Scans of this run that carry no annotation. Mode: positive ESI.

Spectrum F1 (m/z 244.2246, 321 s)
strong (>30%): 202.214 244.227
medium (5-30%): 85.100 87.042 112.042 141.069 184.199 189.166 194.134 203.218 226.163 226.216 227.218

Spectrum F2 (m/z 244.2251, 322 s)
strong (>30%): 202.215 244.225
medium (5-30%): 184.205 203.217
weak (<5%): 85.095 121.100 123.116 183.171 185.210 226.223 242.277

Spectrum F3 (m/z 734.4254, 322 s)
strong (>30%): 734.428
medium (5-30%): 129.071 157.086 215.111 215.140 259.102 338.177 357.148 379.274 421.181 423.166 731.447 731.492
weak (<5%): 118.064 127.037 137.093 146.061 223.144 254.206 305.107 352.926 365.199 374.167 387.164 399.251 401.147 409.171 423.200 439.219 495.368 584.361 616.352 691.337 718.406 732.423 732.467

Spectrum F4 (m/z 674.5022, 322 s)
strong (>30%): 209.128 357.145 674.509
medium (5-30%): 102.066 117.085 120.079 133.081 138.057 140.079 145.098 175.129 177.110 199.135 200.079 235.816 237.120 265.088 298.168 299.130 358.155 359.156 359.376 423.272 425.318 493.113 517.280 523.289 557.299 613.355 625.332 625.375 655.131 657.478 659.464 671.294 671.336

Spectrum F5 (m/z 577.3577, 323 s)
strong (>30%): 95.083 107.083 133.101 135.101 139.114 143.103 145.101 146.091 165.119 178.130 185.154 191.108 247.729 261.183 262.133 263.137 275.205 291.188 303.228 321.248 323.255 354.250 401.198 401.265 441.244 455.207 459.185 494.212 499.174 513.217 522.165 529.319 570.118 574.340 575.335 575.380

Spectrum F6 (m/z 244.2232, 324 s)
strong (>30%): 202.217 244.225
medium (5-30%): 136.025 139.113 184.137 184.200 185.209 203.225 213.084 226.216 227.197
weak (<5%): 219.947 231.883

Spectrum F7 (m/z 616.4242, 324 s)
strong (>30%): 185.154 186.154 186.956 203.973 210.916 212.913 226.914 227.922 228.902 244.923 245.935 246.919 267.941 269.937 289.942 329.956 331.952 393.987 455.986 457.980 477.989 540.005 558.022
medium (5-30%): 185.947 206.969 225.925 241.949 257.187 265.940 288.937 327.962 333.947 353.953 391.976 411.987 616.419

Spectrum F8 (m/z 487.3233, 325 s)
strong (>30%): 487.324
medium (5-30%): 102.067 131.086 133.098 149.130 152.082 153.087 159.115 171.138 211.004 215.169 219.174 226.220 229.065 233.197 247.175 256.137 291.026 293.205 313.266 339.244 353.225 359.209 369.141 373.090 383.091 403.115 425.217 426.161 435.174 437.193 446.172 452.203 457.188 485.275 485.309

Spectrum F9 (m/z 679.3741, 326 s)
strong (>30%): 428.181 677.409 679.376
medium (5-30%): 120.080 133.100 146.057 166.088 185.162 220.094 247.064 247.103 248.079 252.199 263.120 283.120 299.194 309.105 323.248 335.210 339.252 366.254 369.284 376.232 394.262 400.195 429.191 430.178 430.203 538.150 563.784 639.355 651.354 667.341 670.317 676.352 677.361

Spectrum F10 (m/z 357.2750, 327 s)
strong (>30%): 357.278
medium (5-30%): 107.076 119.086 129.037 133.098 135.116 139.116 145.102 146.106 147.113 149.131 150.134 153.088 157.099 186.135 195.136 201.164 207.128 215.173 216.183 237.134 243.222 249.192 257.218 262.183 275.220 297.131 315.220 316.136 317.022 322.259 329.265 332.192 339.260 341.264 355.114

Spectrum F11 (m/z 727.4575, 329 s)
strong (>30%): 413.261 415.281 724.322
medium (5-30%): 94.108 131.077 143.080 144.075 169.094 184.076 201.123 209.132 213.139 225.172 296.233 323.255 340.269 358.277 414.284 415.190 416.289 433.294 443.209 525.915 539.180 583.041 605.290 607.273 623.807 650.741 669.177 685.313 703.265 703.297 706.392 724.456 725.372

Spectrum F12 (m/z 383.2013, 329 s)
strong (>30%): 383.204
medium (5-30%): 81.068 107.069 107.083 130.076 147.075 175.075 215.054 323.185 381.183 381.240
weak (<5%): 159.062 263.150 267.119 321.238

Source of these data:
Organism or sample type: Homo sapiens
Instrument: maXis impact HD
Preparation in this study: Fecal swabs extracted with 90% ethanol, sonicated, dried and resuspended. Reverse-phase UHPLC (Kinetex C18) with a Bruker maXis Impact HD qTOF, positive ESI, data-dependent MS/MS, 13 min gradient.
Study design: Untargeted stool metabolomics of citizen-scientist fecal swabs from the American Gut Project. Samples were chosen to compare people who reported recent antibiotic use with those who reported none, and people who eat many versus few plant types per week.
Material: stool (fecal swab)
Extract: 90% ethanol-water
Method: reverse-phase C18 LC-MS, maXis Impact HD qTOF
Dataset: American Gut Phase 1 - Metabolomics
